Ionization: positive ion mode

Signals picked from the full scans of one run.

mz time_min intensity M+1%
1126.181 5.87 2.0e1 -
141.960 5.88 4.6e1 -
472.269 5.89 3.2e1 -
112.016 5.89 2.3e1 -
985.690 5.89 1.8e1 -
171.149 5.90 1.7e1 -
775.204 5.91 5.1e1 68
329.978 5.92 6.5e1 -
831.218 5.92 5.7e1 -
493.129 5.92 2.1e1 -
139.040 5.93 6.3e1 -
121.030 5.93 3.8e1 -
358.139 5.94 3.8e1 -
801.209 5.94 1.4e1 -
659.206 5.95 1.7e1 -
158.002 5.96 2.9e1 -
745.197 6.00 4.2e1 -
130.009 6.00 1.6e1 -
211.133 6.00 5.1e1 -
186.955 6.01 3.5e1 -
282.054 6.01 2.0e1 -
1704.658 6.05 1.9e1 -
631.168 6.05 7.8e1 -
128.952 6.06 4.9e1 -
111.983 6.06 1.5e1 -
660.188 6.07 5.9e1 -
599.113 6.08 4.8e1 -
497.128 6.08 1.5e1 -
331.084 6.11 5.9e1 -
527.148 6.11 5.1e1 -
1463.948 6.11 2.0e1 -
629.135 6.14 7.6e1 -
817.223 6.15 3.0e1 -
711.181 6.15 1.7e1 -
158.005 6.16 3.3e1 -
111.984 6.17 2.0e1 -
1461.358 6.18 1.9e1 -
1123.244 6.19 2.0e1 -
154.995 6.21 1.5e1 -
110.018 6.22 1.9e1 -
110.015 6.23 1.4e1 -
659.186 6.24 4.4e1 -
643.162 6.24 3.3e1 -
112.016 6.25 2.9e1 -
115.074 6.26 1.6e1 -
316.158 6.28 3.2e1 -
111.019 6.30 6.1e1 -
331.080 6.30 5.7e1 -
509.143 6.30 5.2e1 -
115.967 6.30 2.1e1 -
329.064 6.31 1.8e1 -
197.154 6.32 2.8e1 -
415.176 6.32 1.8e1 -
613.156 6.33 6.3e1 -
161.134 6.33 4.1e1 -
847.225 6.33 2.3e1 -
612.172 6.34 2.9e1 -
158.004 6.34 2.3e1 -
130.007 6.36 1.5e1 -
475.117 6.37 2.3e1 -
447.219 6.38 1.8e1 -
171.994 6.38 1.5e1 -
1195.307 6.40 1.5e1 -
556.152 6.41 6.9e1 -
817.186 6.41 5.6e1 -
177.054 6.41 3.9e1 -
832.149 6.41 3.0e1 -
807.697 6.41 2.7e1 -
780.225 6.41 2.5e1 -
1575.446 6.41 2.5e1 -
821.197 6.41 2.0e1 -
810.282 6.42 5.4e1 -
779.240 6.43 3.8e1 -
1539.446 6.43 2.6e1 -
149.134 6.45 2.1e1 -
195.142 6.46 3.1e1 -
111.983 6.47 2.0e1 -
130.968 6.49 6.5e1 -
166.087 6.49 2.6e1 -
405.117 6.49 4.4e1 -
158.002 6.49 3.5e1 -
420.102 6.50 3.3e1 -
102.013 6.50 1.5e1 -
128.953 6.51 6.4e1 -
169.979 6.53 1.5e1 -
111.019 6.54 6.2e1 -
141.960 6.55 4.0e1 -
115.965 6.57 1.9e1 -
100.508 6.57 1.5e1 -
111.984 6.58 1.8e1 -
156.975 6.58 1.5e1 -
158.002 6.62 2.7e1 -
159.963 6.63 1.7e1 -
110.018 6.64 2.2e1 -
186.958 6.65 4.0e1 -
130.012 6.66 1.8e1 -
158.005 6.67 2.6e1 -
154.990 6.68 1.9e1 -
111.523 6.68 1.4e1 -
182.981 6.71 1.7e1 -
102.016 6.71 1.5e1 -
117.952 6.71 1.4e1 -
112.017 6.72 3.2e1 -
130.008 6.72 1.8e1 -
115.968 6.74 1.7e1 -
557.167 6.75 2.7e1 -
172.000 6.75 1.7e1 -
821.231 6.77 2.7e1 -
182.982 6.82 1.5e1 -
158.007 6.85 3.4e1 -
111.983 6.86 2.2e1 -
186.956 6.89 4.7e1 -
169.980 6.91 1.9e1 -
157.998 6.92 2.2e1 -
158.005 6.97 3.3e1 -
112.015 6.98 3.4e1 -
100.510 6.98 1.6e1 -
110.019 6.99 2.5e1 -
285.170 6.99 1.8e1 -
557.160 7.01 4.0e1 -
631.140 7.01 2.7e1 -
491.140 7.01 1.8e1 -
869.235 7.01 1.4e1 -
616.286 7.02 2.5e1 -
169.978 7.02 1.7e1 -
291.201 7.02 1.7e1 -
869.253 7.02 1.5e1 -
557.168 7.03 6.0e1 -
821.213 7.03 2.0e1 -
809.216 7.03 1.8e1 -
128.955 7.04 5.7e1 -
130.007 7.04 1.9e1 -
115.964 7.06 1.6e1 -
112.958 7.06 1.4e1 -
330.072 7.08 4.6e1 -
112.018 7.08 2.5e1 -
110.016 7.09 2.3e1 -
712.195 7.13 3.7e1 -
111.988 7.13 2.7e1 -
110.019 7.14 1.6e1 -
154.987 7.15 1.5e1 -
311.219 7.15 3.8e1 -
387.154 7.15 3.3e1 -
386.155 7.15 2.0e1 -
307.092 7.16 4.5e1 -
709.384 7.16 3.1e1 -
559.267 7.16 2.5e1 -
167.145 7.16 2.3e1 -
692.361 7.16 2.3e1 -
475.354 7.16 1.4e1 -
159.118 7.17 6.0e1 -
679.438 7.17 5.6e1 -
505.347 7.17 5.2e1 -
682.406 7.17 4.5e1 -
603.424 7.17 4.0e1 -
384.161 7.17 3.2e1 -
239.176 7.17 2.6e1 -
506.357 7.17 2.1e1 -
385.152 7.18 7.5e1 -
213.155 7.18 4.3e1 -
133.102 7.18 3.5e1 -
135.118 7.18 3.4e1 -
257.190 7.19 6.4e1 -
235.168 7.19 4.7e1 -
177.126 7.19 4.5e1 -
1091.492 7.19 2.8e1 -
382.157 7.19 1.7e1 -
557.160 7.20 5.0e1 43
115.966 7.22 1.6e1 -
1463.711 7.22 1.5e1 -
130.010 7.23 1.4e1 -
616.277 7.26 2.1e1 -
186.959 7.27 4.4e1 -
662.283 7.29 1.6e1 -
659.131 7.30 5.5e1 -
331.083 7.30 4.1e1 -
100.509 7.31 1.5e1 -
660.141 7.32 2.0e1 -
111.988 7.32 1.6e1 -
128.953 7.33 5.9e1 -
130.007 7.33 1.9e1 -
169.980 7.34 1.9e1 -
113.965 7.35 7.0e1 -
186.957 7.37 4.4e1 -
154.996 7.38 2.2e1 -
226.182 7.41 2.4e1 -
143.963 7.42 1.5e1 -
110.017 7.43 2.3e1 -
396.227 7.43 2.2e1 -
169.980 7.44 1.4e1 -
154.991 7.46 2.4e1 -
139.982 7.46 1.6e1 -
112.018 7.48 3.2e1 -
130.008 7.48 1.5e1 -
141.959 7.48 5.0e1 -
186.959 7.48 4.1e1 -
115.963 7.48 1.8e1 -
599.180 7.48 1.7e1 -
102.013 7.48 1.3e1 -
238.064 7.52 4.7e1 -
324.092 7.52 1.7e1 -
323.084 7.53 6.9e1 -
285.060 7.53 3.7e1 -
158.006 7.53 2.6e1 -
147.117 7.53 7.6e1 -
283.064 7.53 4.6e1 -
110.018 7.54 2.7e1 -
111.985 7.54 2.0e1 -
615.306 7.55 4.4e1 -
121.099 7.55 1.3e1 -
278.219 7.58 6.6e1 -
348.273 7.58 4.2e1 -
683.468 7.58 3.9e1 -
712.399 7.58 3.5e1 -
996.427 7.58 1.4e1 -
278.224 7.59 7.2e1 -
159.116 7.59 5.5e1 -
1097.537 7.59 3.2e1 77
151.112 7.59 3.1e1 -
171.102 7.59 2.6e1 -
389.160 7.59 2.3e1 -
589.434 7.59 1.4e1 -
177.129 7.59 6.8e1 -
507.364 7.59 6.6e1 -
362.286 7.59 4.6e1 -
401.222 7.59 1.8e1 -
387.165 7.60 7.3e1 -
376.306 7.60 6.2e1 -
369.202 7.60 4.0e1 -
721.390 7.60 2.6e1 -
718.408 7.61 7.0e1 -
177.126 7.61 6.9e1 -
151.116 7.61 2.7e1 -
102.014 7.62 1.4e1 -
324.092 7.62 1.4e1 -
133.102 7.63 4.2e1 -
426.174 7.63 2.2e1 -
167.146 7.65 2.6e1 -
600.313 7.66 3.1e1 -
269.177 7.66 1.7e1 -
496.207 7.67 5.7e1 -
601.320 7.67 4.6e1 -
139.986 7.68 1.6e1 -
749.295 7.69 5.9e1 -
121.102 7.69 5.4e1 -
130.966 7.69 2.4e1 -
272.084 7.69 1.9e1 -
499.217 7.69 1.8e1 -
137.131 7.70 6.8e1 -
105.072 7.70 3.8e1 -
481.241 7.70 3.3e1 -
751.298 7.70 3.1e1 -
280.090 7.70 2.7e1 -
107.085 7.70 2.5e1 -
480.234 7.70 5.9e1 -
452.223 7.70 5.1e1 -
237.150 7.70 4.4e1 -
105.068 7.70 3.7e1 -
123.081 7.70 3.3e1 -
115.077 7.70 1.5e1 -
455.280 7.70 1.3e1 -
137.134 7.71 6.5e1 -
273.080 7.71 5.7e1 -
135.118 7.71 5.6e1 -
536.147 7.71 2.8e1 -
275.083 7.71 1.8e1 -
133.101 7.73 6.8e1 -
277.090 7.73 2.1e1 -
137.094 7.73 1.6e1 -
750.303 7.74 5.9e1 -
109.100 7.74 1.7e1 -
566.301 7.74 1.6e1 -
158.007 7.75 2.2e1 -
186.956 7.76 3.4e1 -
169.978 7.77 1.5e1 -
111.981 7.79 2.1e1 -
110.015 7.82 2.1e1 -
130.008 7.82 1.8e1 -
268.071 7.85 1.6e1 -
115.965 7.87 2.2e1 -
524.263 7.87 1.7e1 -
102.093 7.87 1.4e1 -
102.012 7.89 1.5e1 -
169.983 7.89 1.5e1 -
154.992 7.94 2.0e1 -
100.511 7.94 1.6e1 -
139.987 7.97 2.2e1 -
111.520 7.98 1.7e1 -
130.969 8.01 5.7e1 -
115.969 8.02 1.8e1 -
111.982 8.02 2.2e1 -
145.928 8.03 1.4e1 -
112.015 8.05 4.0e1 -
112.961 8.05 1.5e1 -
169.979 8.08 1.6e1 -
186.959 8.08 4.1e1 -
102.015 8.09 1.7e1 -
154.990 8.10 1.9e1 -
163.146 8.13 1.3e1 -
128.955 8.14 6.1e1 -
149.024 8.15 2.6e1 -
115.966 8.17 1.8e1 -
158.004 8.19 3.1e1 -
110.019 8.24 2.9e1 -
111.522 8.24 1.5e1 -
113.966 8.25 6.6e1 -
139.984 8.25 2.4e1 -
112.958 8.26 1.5e1 -
115.963 8.31 1.9e1 -
228.196 8.32 6.2e1 -
128.953 8.32 6.0e1 -
156.976 8.33 1.4e1 -
186.958 8.40 4.6e1 -
169.980 8.40 1.8e1 -
111.519 8.40 1.8e1 -
111.983 8.42 2.9e1 -
115.967 8.48 1.7e1 -
112.019 8.49 4.9e1 -
141.960 8.50 5.5e1 -
128.950 8.51 5.2e1 -
130.009 8.52 2.3e1 -
139.989 8.52 1.6e1 -
100.510 8.53 1.9e1 -
143.959 8.55 1.5e1 -
186.959 8.57 5.1e1 -
112.016 8.60 5.4e1 -
115.966 8.63 1.8e1 -
154.991 8.65 2.1e1 -
265.104 8.66 2.1e1 -
100.509 8.66 1.9e1 -
156.974 8.66 1.4e1 -
115.963 8.69 2.0e1 -
171.995 8.71 1.9e1 -
113.965 8.75 6.2e1 -
186.959 8.75 4.3e1 -
139.990 8.75 2.7e1 -
130.011 8.75 1.7e1 -
128.952 8.79 5.8e1 -
288.293 8.79 1.5e1 -
130.967 8.81 6.1e1 -
158.002 8.84 3.3e1 -
115.962 8.85 1.8e1 -
275.201 8.86 5.5e1 -
241.884 8.89 1.7e1 -
111.984 8.91 2.3e1 -
169.977 8.91 1.5e1 -
100.511 8.96 2.4e1 -
111.981 8.98 2.5e1 -
184.984 8.98 1.3e1 -
102.019 8.99 2.2e1 -
128.952 9.01 4.5e1 -
186.955 9.01 3.8e1 -
159.970 9.03 1.4e1 -
156.974 9.04 1.4e1 -
141.964 9.05 4.9e1 -
130.009 9.08 1.4e1 -
486.094 9.09 6.8e1 -
795.328 9.09 6.3e1 -
475.247 9.09 4.2e1 -
811.323 9.09 1.7e1 -
482.106 9.09 1.6e1 -
221.046 9.09 1.4e1 -
405.216 9.10 7.1e1 -
369.169 9.10 6.1e1 -
827.264 9.10 3.7e1 -
489.106 9.10 3.1e1 -
425.136 9.11 7.3e1 26
488.265 9.11 4.5e1 -
321.042 9.11 2.0e1 -
355.107 9.11 1.4e1 -
147.065 9.12 3.0e1 -
119.049 9.12 1.6e1 -
281.105 9.12 5.6e1 -
288.287 9.12 3.9e1 -
122.069 9.12 1.5e1 -
182.981 9.13 1.7e1 -
119.046 9.15 1.3e1 -
488.255 9.18 3.3e1 -
489.236 9.18 3.2e1 -
826.262 9.19 2.7e1 -
158.005 9.20 2.9e1 -
268.129 9.20 1.7e1 -
419.225 9.21 4.5e1 -
110.019 9.21 2.6e1 -
147.067 9.21 2.2e1 -
112.960 9.22 1.4e1 -
277.181 9.23 2.9e1 -
143.958 9.28 2.0e1 -
111.520 9.29 1.5e1 -
128.953 9.30 4.9e1 -
241.889 9.30 1.8e1 -
141.961 9.32 5.8e1 -
186.955 9.33 3.5e1 -
112.961 9.33 1.5e1 -
141.959 9.35 5.7e1 -
169.980 9.35 1.5e1 -
184.988 9.35 1.4e1 -
130.009 9.36 1.4e1 -
288.283 9.37 1.5e1 -
288.293 9.38 1.7e1 -
